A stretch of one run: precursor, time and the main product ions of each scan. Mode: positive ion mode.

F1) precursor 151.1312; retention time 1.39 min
94.0616 9
104.0087 13
105.0546 10
120.0831 21
132.0003 16
134.0965 65
135.1040 100
136.1084 29
141.0482 11
151.1318 40

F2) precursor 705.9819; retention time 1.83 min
316.2724 11
354.9616 11
517.9919 17
602.0165 40
639.9373 13
644.0106 100
645.0079 27
689.9962 12
691.0369 13
705.9753 38

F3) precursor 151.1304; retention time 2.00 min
106.0645 8
107.0726 9
120.0813 24
121.0810 8
132.0837 8
133.0898 17
134.0976 24
135.1037 100
136.1065 15
151.1314 18

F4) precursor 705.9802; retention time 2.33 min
187.9615 15
439.9449 14
440.4544 14
561.9864 13
582.0200 25
602.0193 40
644.0065 100
645.0211 35
685.9666 15
705.9754 51

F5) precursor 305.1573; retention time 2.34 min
130.0673 8
135.1225 10
210.9286 9
213.9802 11
233.1209 10
240.9152 9
263.9021 10
270.2343 10
274.9230 10
305.1559 100

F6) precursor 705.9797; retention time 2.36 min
388.1595 13
469.8962 12
513.9775 14
522.8998 11
540.0018 15
553.9384 11
602.0284 18
644.0097 100
645.0212 16
705.9777 53

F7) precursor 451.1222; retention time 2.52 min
127.0369 14
237.0756 14
261.1348 14
283.1058 12
331.1720 41
332.1750 20
359.2755 12
371.1581 20
429.8723 12
451.1194 100

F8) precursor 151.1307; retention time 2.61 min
105.9643 9
115.0526 7
118.0649 7
120.0846 9
132.0048 7
134.0962 37
135.1036 100
136.1033 10
142.0451 8
151.1299 55

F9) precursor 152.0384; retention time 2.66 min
105.0730 11
110.0105 14
121.0176 8
133.0875 9
134.0942 40
135.1038 64
136.1060 8
148.0561 10
150.0128 14
150.1275 100

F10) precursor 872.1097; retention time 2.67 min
251.0803 14
477.4893 5
644.0108 100
644.1155 6
645.0146 22
646.0165 4

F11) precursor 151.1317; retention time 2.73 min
94.0655 9
110.0091 20
111.0157 8
120.0806 14
122.0963 13
128.0168 9
134.0960 48
135.1041 100
136.1066 19
151.1304 20

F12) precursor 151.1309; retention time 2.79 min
107.0755 7
110.9737 8
114.9864 8
119.0769 7
120.0808 16
132.0018 9
134.0957 33
135.1042 100
136.1065 19
151.1301 32

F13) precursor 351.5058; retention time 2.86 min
101.0646 6
140.0385 5
167.9955 6
170.9699 6
281.9633 5
290.9260 5
318.9895 5
326.3789 5
327.9916 6
349.1824 100

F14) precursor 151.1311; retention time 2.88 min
110.0085 7
110.9757 8
120.0809 9
128.9869 8
132.0020 9
134.0974 28
134.9514 9
135.1043 100
136.1072 16
151.1308 13

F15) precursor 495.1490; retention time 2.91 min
105.0118 5
235.8516 5
272.1485 5
275.9868 6
287.1429 5
375.2006 39
399.8883 5
399.9958 5
413.9671 6
495.1481 100

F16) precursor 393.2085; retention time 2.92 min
164.0721 30
202.0383 32
223.0735 30
229.9172 28
307.1200 28
329.1281 33
329.1606 27
349.0033 100
356.9556 28
393.2027 31

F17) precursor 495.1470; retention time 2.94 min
142.9360 10
151.0301 11
207.9592 10
301.9037 10
309.1337 9
375.1979 32
414.0318 10
415.1854 12
473.1592 9
495.1461 100

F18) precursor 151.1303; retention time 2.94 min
91.0519 5
106.0627 5
120.0796 19
121.0855 6
132.0007 8
134.0965 29
134.9421 6
135.1043 100
136.1072 15
151.1310 46

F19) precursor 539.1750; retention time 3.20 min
181.0094 6
249.0985 6
281.0450 5
360.8200 6
419.2193 29
421.2476 6
455.0585 6
494.9456 6
498.9473 6
539.1719 100

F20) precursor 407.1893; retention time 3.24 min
211.1405 13
238.0664 18
244.9352 13
271.1053 13
312.8381 12
341.2290 13
349.1907 19
352.0654 14
354.3694 12
407.1894 100

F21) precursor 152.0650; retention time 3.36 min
94.0636 8
111.0492 7
120.0802 19
130.0173 6
131.9998 12
134.0954 25
135.1038 65
136.1068 20
150.0192 7
150.1273 100

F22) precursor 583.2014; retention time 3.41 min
237.0726 9
287.1399 9
394.9724 10
451.4232 9
463.2458 35
464.2527 8
472.1035 8
508.8290 9
558.0369 11
583.1982 100

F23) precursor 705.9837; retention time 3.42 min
246.9828 11
427.1286 10
526.8165 12
582.0196 18
602.0152 29
622.0095 11
644.0092 100
645.0044 25
660.0549 12
705.9775 22

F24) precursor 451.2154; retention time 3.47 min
274.0626 12
311.3686 13
323.2298 15
348.1593 11
349.0027 12
349.1924 12
383.2622 12
384.9433 15
393.2072 31
451.2114 100

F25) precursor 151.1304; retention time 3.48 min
95.0797 9
106.0627 10
118.0650 9
120.0814 10
134.0956 43
134.9444 8
135.1033 100
136.1051 15
148.1086 15
151.1309 49

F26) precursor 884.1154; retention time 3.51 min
263.0879 100
264.0892 24
264.1212 9
415.4705 7
428.9897 7
473.9126 8
622.0342 8
644.0084 47
645.0099 8
800.9197 6

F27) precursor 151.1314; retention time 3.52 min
120.0799 33
121.0921 12
122.0950 16
128.0166 10
131.0542 10
132.0051 9
134.0968 39
135.1040 100
136.1063 38
151.1298 41

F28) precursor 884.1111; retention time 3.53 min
263.0892 100
264.0685 13
264.0865 12
265.1031 33
298.8820 13
537.9057 12
542.9532 13
612.8428 14
644.0070 42
645.0016 16

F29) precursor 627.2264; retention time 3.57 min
125.9983 7
382.0400 6
507.2792 20
508.2812 10
542.0405 7
561.0107 7
623.0338 10
624.0302 38
625.0349 7
627.2227 100

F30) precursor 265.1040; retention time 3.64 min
103.9459 11
132.0467 100
133.0439 16
134.0421 16
182.8967 8
202.8906 14
216.1372 10
223.9453 9
239.8848 8
265.1026 39

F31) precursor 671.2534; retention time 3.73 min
362.0991 7
455.0716 6
495.1541 6
546.0512 6
551.3051 9
622.0265 10
623.0262 8
624.0383 6
650.5135 6
671.2513 100

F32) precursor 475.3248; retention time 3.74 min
114.0877 16
145.0999 16
167.0529 11
176.9890 12
228.8924 12
295.2053 11
312.9053 13
385.9790 11
409.0138 11
475.3247 100

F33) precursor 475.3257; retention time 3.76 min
186.0701 7
186.9725 7
206.9188 8
238.0911 7
267.1084 11
352.8353 7
414.9639 7
425.9944 7
452.5435 15
475.3201 100

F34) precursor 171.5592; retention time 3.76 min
120.0462 19
132.0022 26
136.0359 18
137.0472 18
138.0452 19
142.0394 30
151.0459 29
160.0523 100
168.0343 16
169.0564 34

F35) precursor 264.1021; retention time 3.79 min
115.9832 15
124.0357 15
128.0416 14
128.9485 14
132.0770 13
138.0532 14
143.9466 15
168.0627 14
215.1231 14
264.1018 100

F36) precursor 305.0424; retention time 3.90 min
174.0031 20
188.0161 20
205.1248 16
229.1333 15
239.0532 17
241.9296 15
254.9433 15
269.2310 18
303.0262 14
305.0403 100

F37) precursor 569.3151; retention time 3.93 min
152.9439 1
219.0287 1
309.9655 1
353.3962 1
364.9752 1
395.0200 1
411.1617 1
464.1463 1
481.8831 1
569.3143 100

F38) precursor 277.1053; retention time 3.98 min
105.0363 5
105.0683 5
143.9967 5
174.0779 5
174.9587 6
178.0230 6
201.9251 5
213.9891 6
233.0724 5
277.1035 100

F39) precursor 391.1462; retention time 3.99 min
149.0229 16
176.0661 9
225.1620 9
228.9767 9
276.9861 9
336.2171 10
339.9863 9
347.1611 11
349.9832 10
391.1474 100

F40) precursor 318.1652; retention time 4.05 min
144.0780 6
181.0710 7
186.9235 6
206.0408 6
216.1459 6
222.0611 6
274.8539 7
315.6576 6
316.1594 9
318.1620 100

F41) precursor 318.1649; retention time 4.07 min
143.0549 9
162.0644 11
181.0522 11
229.1152 14
236.9592 9
258.1021 9
301.9728 10
312.9262 11
316.1578 12
318.1627 100

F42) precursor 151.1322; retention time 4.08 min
108.0787 5
110.0073 6
110.9753 12
118.0650 6
120.0797 19
134.0967 21
134.9467 5
135.1040 100
136.1074 23
151.1303 37

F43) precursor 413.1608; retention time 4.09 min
223.1180 10
277.9740 11
297.2157 10
322.0465 10
362.1866 22
362.6956 10
401.8606 11
410.1558 14
410.6617 19
413.1603 100

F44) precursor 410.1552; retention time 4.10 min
227.0203 15
273.0454 18
277.0876 23
329.1712 16
339.2197 14
341.2497 17
353.4111 15
362.1951 76
362.6906 30
410.1518 100

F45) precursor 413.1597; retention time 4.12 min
169.0082 21
213.9337 20
242.1091 22
277.1120 20
302.9385 21
308.1915 22
353.8827 21
362.1891 48
410.1478 24
413.1606 100

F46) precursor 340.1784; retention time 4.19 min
216.8576 4
222.0404 4
280.0385 3
303.7255 4
331.2147 4
337.6677 11
337.7114 5
338.1595 4
338.2676 4
340.1780 100

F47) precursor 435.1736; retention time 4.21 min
98.9866 10
130.9336 9
376.0614 9
384.2052 9
384.7024 14
425.6988 9
432.1716 10
432.6635 15
433.1635 9
435.1733 100

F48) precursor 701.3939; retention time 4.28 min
311.1510 2
324.9640 2
357.2076 2
372.9034 2
373.0033 2
445.8256 2
623.0344 2
644.0078 21
645.0208 2
701.3917 100

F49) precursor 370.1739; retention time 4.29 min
254.9211 37
270.9286 30
285.9879 32
323.2263 37
324.8133 30
329.9985 29
339.0037 62
344.1494 29
349.0045 100
351.0047 29

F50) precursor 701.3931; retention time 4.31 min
221.1367 8
290.9498 8
405.7920 8
424.4102 8
623.1285 9
623.9286 10
644.0084 56
645.0071 10
662.1377 11
701.3913 100

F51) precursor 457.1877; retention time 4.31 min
328.9294 7
406.2152 21
406.7191 11
417.2036 13
435.4900 7
437.8438 7
454.1782 15
454.6802 11
455.1754 10
457.1863 100

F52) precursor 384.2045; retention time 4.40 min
166.0845 3
261.1389 3
277.9077 3
295.1965 3
330.9503 3
331.2166 6
354.2048 3
381.6890 3
382.1980 3
384.2028 100

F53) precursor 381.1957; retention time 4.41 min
166.0896 15
175.9420 14
218.0961 13
233.0755 16
236.1940 13
315.1552 15
329.7024 15
369.0357 13
373.2070 23
381.1953 100

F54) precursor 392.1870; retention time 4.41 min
175.9578 64
202.9360 63
228.9797 65
268.0079 65
330.9973 75
339.2711 66
349.0003 100
359.0095 70
360.0105 63
362.7506 66

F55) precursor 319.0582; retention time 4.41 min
108.0788 6
134.9745 6
187.0100 5
188.0156 23
190.9227 5
227.9539 8
261.0713 6
269.9402 6
273.1310 5
319.0565 100

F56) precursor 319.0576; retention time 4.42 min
122.0618 6
154.0294 9
155.0381 8
156.8848 5
158.9330 6
188.0161 24
219.9876 18
242.9646 5
307.0083 5
319.0560 100

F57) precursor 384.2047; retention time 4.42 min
166.0844 12
233.0679 11
233.1301 12
305.9387 14
331.2155 19
333.9911 13
354.0961 14
360.2267 13
362.0193 12
384.1999 100

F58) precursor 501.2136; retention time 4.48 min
323.2191 10
438.2063 11
442.2483 11
450.2382 29
450.7383 10
451.7406 10
498.2061 25
498.7032 12
499.1989 12
501.2141 100

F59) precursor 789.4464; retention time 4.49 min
348.0294 7
507.9094 10
516.9600 7
527.8541 7
540.0312 8
543.6307 8
622.0618 7
657.9758 12
744.9740 7
789.4435 100

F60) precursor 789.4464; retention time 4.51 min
172.0593 13
414.9232 9
444.3391 9
461.8894 12
595.5118 9
622.0214 12
678.8857 11
711.8302 9
712.5366 14
789.4409 100

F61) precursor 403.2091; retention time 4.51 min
166.0870 61
210.1115 33
240.1067 33
243.1197 33
277.0940 45
357.9882 32
370.0647 35
376.9996 58
377.9962 50
403.2071 100

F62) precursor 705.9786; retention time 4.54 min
184.0684 13
480.9137 16
481.2636 13
563.9982 12
572.9854 12
582.0043 12
602.0177 28
644.0079 100
645.0097 25
705.9803 55

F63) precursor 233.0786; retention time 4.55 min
84.9663 11
100.9905 11
115.9296 11
137.9643 14
167.1300 12
174.9982 10
186.9942 14
202.2193 12
206.0836 13
233.0766 100

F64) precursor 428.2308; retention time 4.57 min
128.0484 3
183.0806 3
210.1086 3
216.0552 3
345.9903 3
368.0919 4
425.2291 3
425.7643 5
426.2220 6
428.2295 100

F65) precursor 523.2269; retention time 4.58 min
256.9683 11
320.0140 11
335.3528 10
472.2523 26
472.7547 20
481.7520 11
494.5650 11
520.7134 22
521.2203 18
523.2249 100

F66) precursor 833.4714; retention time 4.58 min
373.9993 14
404.9665 12
539.1620 11
539.8740 12
548.3181 14
548.4346 14
586.4597 11
591.8749 11
669.6871 13
833.4653 100

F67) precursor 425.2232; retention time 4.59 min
133.0875 17
166.0921 26
169.0212 23
210.1144 23
218.0952 23
267.9427 21
292.8437 19
354.2160 18
400.4934 19
425.2183 100

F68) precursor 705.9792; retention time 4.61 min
194.9364 14
338.1027 14
353.1194 14
408.9089 15
540.0404 15
602.0236 21
622.0276 36
644.0104 100
645.0035 22
705.9801 32

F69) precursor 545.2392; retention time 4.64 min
299.1230 13
429.4146 11
485.2599 17
494.2615 36
494.7640 19
507.4907 12
542.2351 17
542.7120 15
542.7444 34
545.2357 100

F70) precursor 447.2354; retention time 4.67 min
133.0829 46
166.0864 50
188.1062 61
240.1084 53
266.9891 55
351.4236 61
378.9614 47
390.0048 53
398.9298 48
447.2324 100

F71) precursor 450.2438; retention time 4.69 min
134.0858 14
188.0981 13
212.9424 13
327.0589 14
390.1739 12
402.7909 15
411.4968 14
425.0584 13
447.7331 25
450.2410 100

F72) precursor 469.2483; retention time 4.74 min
122.0620 27
188.0993 29
232.1284 56
276.1521 26
318.8545 26
339.2161 26
406.1208 25
439.2400 26
461.2644 63
469.2447 100

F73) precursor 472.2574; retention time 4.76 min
195.0643 5
210.1145 6
218.0961 5
221.1358 6
282.9200 5
293.1334 5
324.9425 6
385.1309 6
461.7741 6
472.2537 100

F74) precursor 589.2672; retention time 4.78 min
189.0437 12
529.2888 11
538.2928 35
538.7952 24
539.3010 17
586.0577 12
586.2523 14
586.7609 14
587.2520 11
589.2639 100

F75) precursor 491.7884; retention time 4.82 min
133.0843 56
218.1020 85
232.1318 41
277.1684 41
279.2032 38
360.4422 43
437.7649 39
483.2739 51
483.3057 44
483.7916 100

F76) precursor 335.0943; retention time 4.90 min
196.0655 21
198.0839 22
201.0267 22
202.1103 36
216.0881 31
276.0551 27
294.0654 36
312.0783 100
330.0886 84
335.0929 23

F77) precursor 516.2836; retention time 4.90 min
144.0755 13
282.0769 21
393.1670 14
406.3413 12
504.7565 13
513.2714 17
513.7727 20
513.8423 14
514.2800 14
516.2804 100

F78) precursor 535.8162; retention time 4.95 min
132.0838 59
240.1160 69
276.1587 62
401.9325 61
472.0171 61
505.2888 57
527.7881 100
533.8425 61
534.2639 60
535.8165 90

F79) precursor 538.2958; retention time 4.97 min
117.9612 12
158.0511 11
275.0222 11
329.2430 19
450.0121 14
460.7183 11
482.5474 12
487.0038 11
536.3099 12
538.2947 100

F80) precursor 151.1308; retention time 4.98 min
96.0154 6
106.0647 5
115.0591 5
121.0855 5
122.0937 5
132.0070 6
134.0965 21
135.1033 100
136.1083 12
151.1290 21

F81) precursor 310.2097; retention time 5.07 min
156.8883 9
192.9879 8
239.9249 7
250.1768 100
251.1783 13
252.1832 9
270.9155 8
285.9442 7
288.9438 9
310.2084 37

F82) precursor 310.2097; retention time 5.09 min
223.9484 9
250.1758 100
251.1845 24
253.1227 9
257.9264 10
277.9543 10
306.9205 10
308.1568 10
308.1809 9
310.2059 9

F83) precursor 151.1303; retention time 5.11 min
97.9912 4
120.0801 16
122.0965 5
128.9907 6
134.0952 36
135.1044 100
136.1070 13
151.1306 19

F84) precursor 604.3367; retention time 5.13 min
144.0804 8
147.0385 9
384.9670 9
393.2059 13
405.2472 9
593.8329 8
601.8278 11
602.2796 9
602.3379 10
604.3317 100

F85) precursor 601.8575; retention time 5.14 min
244.9137 96
287.0120 97
334.3842 100
405.0509 88
445.0318 87
460.8296 90
545.2795 94
547.8338 91
564.2964 82
601.8523 99

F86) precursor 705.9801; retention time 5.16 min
317.9738 21
456.0441 18
490.4708 20
501.3242 21
573.9865 19
596.9211 17
644.0071 100
644.9919 26
665.0292 21
705.9747 52

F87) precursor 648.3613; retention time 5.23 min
144.0756 15
334.0422 15
354.4109 12
415.8401 16
464.9014 14
546.9863 12
622.0200 16
644.0010 15
645.0082 31
648.3621 100

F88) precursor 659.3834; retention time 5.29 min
133.0852 100
166.0870 43
192.9851 43
372.9916 45
602.0213 53
606.8422 43
624.0529 49
637.8701 45
656.3448 46
657.4062 51

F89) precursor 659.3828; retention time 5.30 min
134.9999 79
315.1446 80
399.2995 79
416.4408 82
512.9857 90
583.8168 79
601.6664 72
602.0253 100
640.9885 77
641.5245 78

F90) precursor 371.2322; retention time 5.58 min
140.9231 44
207.0018 39
247.9305 60
267.9754 43
297.9196 45
320.9939 39
328.0026 73
339.0007 100
339.9864 40
349.0020 42

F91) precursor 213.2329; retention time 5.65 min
130.1610 15
131.0202 12
133.9338 16
153.9795 13
157.1676 13
166.0538 12
176.0107 15
177.0234 12
211.1425 17
213.2310 100

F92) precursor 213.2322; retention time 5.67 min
101.1086 24
124.9617 14
125.9855 14
132.0061 15
157.1704 25
165.0116 15
185.0427 15
191.9995 13
211.1476 21
213.2317 100

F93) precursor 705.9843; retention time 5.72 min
234.0731 14
268.9732 13
423.4965 14
455.8614 14
569.1904 14
618.3834 12
644.0132 100
645.0151 24
685.9669 13
705.9823 25

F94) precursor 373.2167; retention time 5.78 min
125.9938 69
247.9316 67
265.9917 65
276.9895 73
281.9601 69
296.1634 73
299.9807 63
339.0008 100
358.0103 71
373.2156 76

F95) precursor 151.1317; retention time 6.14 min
94.0636 4
107.0755 6
119.0184 5
120.0813 6
128.0258 4
132.0024 5
134.0963 37
135.1040 100
136.1066 16
151.1305 20

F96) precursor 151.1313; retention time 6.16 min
118.0606 4
120.0819 8
134.0957 25
135.1036 100
136.1068 15
151.1313 16

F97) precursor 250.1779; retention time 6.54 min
94.0694 9
158.9255 9
163.0261 10
164.9221 10
167.1429 10
184.0720 12
202.9587 10
212.9104 10
227.9509 11
250.1773 100

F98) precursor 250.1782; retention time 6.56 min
117.0659 9
135.1018 9
141.9835 10
156.9572 9
169.1196 9
196.0857 9
198.0217 11
217.0686 9
227.0504 9
250.1775 100

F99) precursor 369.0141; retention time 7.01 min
95.0875 55
168.0060 55
256.9155 61
292.9801 56
310.0602 56
311.0118 58
333.9659 57
349.0038 93
359.2426 100
366.9818 55

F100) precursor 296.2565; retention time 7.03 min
158.9306 10
186.9073 8
207.0563 7
208.9507 12
214.9197 8
220.1170 8
257.2460 23
262.0822 9
265.9561 9
296.2555 100

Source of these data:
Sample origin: Veillonella sp. 6127
Instrument: maXis
Preparation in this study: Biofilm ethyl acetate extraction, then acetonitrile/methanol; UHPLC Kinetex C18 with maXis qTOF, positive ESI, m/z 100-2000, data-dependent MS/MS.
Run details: material: biofilm extract
Data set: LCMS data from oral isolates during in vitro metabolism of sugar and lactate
